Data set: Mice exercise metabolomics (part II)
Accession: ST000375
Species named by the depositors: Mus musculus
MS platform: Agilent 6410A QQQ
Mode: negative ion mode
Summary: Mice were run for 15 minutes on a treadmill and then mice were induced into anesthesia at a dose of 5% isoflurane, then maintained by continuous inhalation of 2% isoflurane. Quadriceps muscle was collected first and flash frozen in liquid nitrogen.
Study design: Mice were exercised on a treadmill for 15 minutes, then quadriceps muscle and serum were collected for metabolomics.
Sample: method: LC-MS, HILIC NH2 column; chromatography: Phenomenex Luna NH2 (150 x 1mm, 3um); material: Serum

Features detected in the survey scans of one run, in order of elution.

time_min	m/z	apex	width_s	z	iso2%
1.78	304.068	1.2e3	12	-	-
1.78	415.181	1.1e3	14	-	-
1.78	664.349	9.8e2	13	-	-
1.78	225.086	9.4e2	4	-	-
1.78	262.069	8.9e2	9	-	-
1.78	500.260	8.8e2	6	-	-
1.78	432.173	8.7e2	8	-	-
1.78	620.315	7.3e2	8	-	-
1.79	390.139	2.0e3	9	-	-
1.79	326.033	1.8e3	18	-	-
1.79	333.113	1.7e3	5	-	-
1.79	489.286	1.7e3	6	-	-
1.79	423.104	1.6e3	9	-	-
1.79	501.272	1.5e3	4	-	-
1.79	663.358	1.5e3	11	-	-
1.79	290.071	1.5e3	11	-	-
1.79	517.273	1.4e3	13	-	-
1.79	277.058	1.4e3	12	-	-
1.79	334.150	1.3e3	14	-	-
1.79	209.073	1.2e3	6	-	-
1.79	332.101	1.1e3	7	-	-
1.79	318.070	1.1e3	8	-	-
1.79	460.232	1.0e3	7	-	-
1.79	458.229	1.0e3	16	-	-
1.79	211.071	9.1e2	10	-	-
1.79	432.263	8.2e2	9	-	-
1.79	192.075	8.1e2	16	-	-
1.79	291.102	7.9e2	10	-	-
1.79	419.200	7.9e2	11	-	-
1.79	161.848	7.5e2	9	-	-
1.81	317.096	1.8e3	10	-	-
1.81	472.253	1.5e3	17	-	-
1.81	170.837	1.1e3	21	-	-
1.81	219.848	9.3e2	19	-	-
1.81	424.103	9.2e2	11	-	-
1.81	449.292	9.1e2	17	-	-
1.81	447.261	8.0e2	14	-	-
1.83	635.359	2.0e3	19	-	-
1.83	422.116	1.8e3	6	-	-
1.83	317.101	1.6e3	11	-	-
